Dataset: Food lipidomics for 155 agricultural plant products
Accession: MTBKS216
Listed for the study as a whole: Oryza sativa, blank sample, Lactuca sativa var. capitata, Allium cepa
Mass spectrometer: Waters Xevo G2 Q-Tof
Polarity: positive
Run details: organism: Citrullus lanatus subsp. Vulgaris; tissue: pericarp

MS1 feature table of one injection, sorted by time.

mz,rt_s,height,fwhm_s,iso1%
450.367,199,4.8e2,3,-
393.289,199,4.4e2,4,-
156.143,199,3.2e2,2,-
606.468,199,8.6e2,3,-
190.955,199,6.6e2,11,-
566.385,199,4.2e2,16,-
751.533,199,6.1e2,5,-
807.518,199,4.2e2,1,-
810.563,200,1.0e3,3,-
372.395,200,5.2e2,1,-
207.160,200,3.8e2,14,-
803.574,200,3.4e2,3,-
167.033,200,1.3e3,11,-
772.539,200,9.3e2,8,-
615.401,200,7.0e2,6,-
738.495,200,5.2e2,5,-
730.515,200,3.4e2,5,-
321.313,202,6.9e2,4,-
636.520,202,5.3e2,6,-
757.521,202,5.2e2,7,-
798.569,202,5.2e2,6,-
813.574,202,4.9e2,6,44
818.558,202,4.0e2,9,-
184.075,202,3.6e2,7,-
806.544,204,1.4e3,7,-
339.271,204,1.0e3,7,-
149.932,204,9.4e2,105,-
820.520,204,7.4e2,7,-
410.279,204,6.5e2,6,-
183.147,204,6.1e2,18,-
690.490,204,3.4e2,7,-
147.930,205,1.2e3,8,-
338.273,207,8.9e2,8,-
718.539,208,4.5e2,6,-
549.408,209,1.4e3,7,55
399.343,209,7.1e2,6,-
430.321,209,6.4e2,5,-
193.159,210,1.0e3,5,-
460.367,210,9.7e2,3,-
463.372,210,8.6e2,4,-
333.259,210,8.1e2,5,-
219.174,210,6.1e2,12,-
471.361,210,5.2e2,6,-
476.363,210,5.0e2,5,-
285.221,210,3.8e2,16,-
776.537,211,1.3e3,10,-
627.476,211,1.2e3,9,-
427.353,211,9.5e2,10,-
190.959,211,7.5e2,57,-
794.530,211,5.3e2,11,-
188.959,213,1.1e3,35,-
876.575,215,8.2e2,6,-
171.149,217,8.9e2,31,-
169.130,217,8.1e2,12,-
702.524,217,4.4e2,16,-
415.347,217,3.4e2,8,-
155.119,217,3.1e2,22,-
790.546,220,1.2e3,10,-
730.525,220,9.3e2,8,-
688.502,220,4.7e2,14,-
759.497,221,1.4e3,9,-
129.103,221,3.8e2,7,-
683.525,223,1.1e3,14,66
585.433,223,9.6e2,8,-
848.585,225,7.6e2,18,-
807.548,225,4.1e2,17,-
866.582,231,6.3e2,15,-
1450.013,231,4.0e2,14,-
760.487,236,9.1e2,15,-
1417.017,236,8.2e2,15,-
1430.026,238,1.2e3,11,-
184.075,238,6.9e2,13,-
597.483,240,1.4e3,8,-
1483.044,240,9.1e2,13,-
799.525,240,6.7e2,23,-
425.798,240,5.6e2,19,-
1457.047,242,7.7e2,13,-
1531.115,242,7.5e2,13,-
1419.043,244,1.3e3,13,-
804.548,244,4.7e2,11,-
792.546,249,6.8e2,13,-
763.559,251,1.2e3,11,-
184.072,251,9.2e2,26,-
392.280,251,4.9e2,21,-
425.431,251,3.8e2,13,-
722.558,253,5.2e2,19,-
149.925,253,4.6e2,10,-
1498.093,255,8.6e2,15,-
1459.061,257,8.4e2,12,-
392.773,257,8.2e2,15,-
427.377,259,6.8e2,13,-
828.589,259,4.2e2,13,-
551.424,262,1.3e3,15,-
913.680,262,9.5e2,15,-
923.514,262,8.8e2,19,-
827.598,262,5.2e2,11,-
569.415,262,4.3e2,17,-
738.513,262,4.0e2,11,-
183.150,262,3.5e2,26,-
806.561,264,1.4e3,13,-
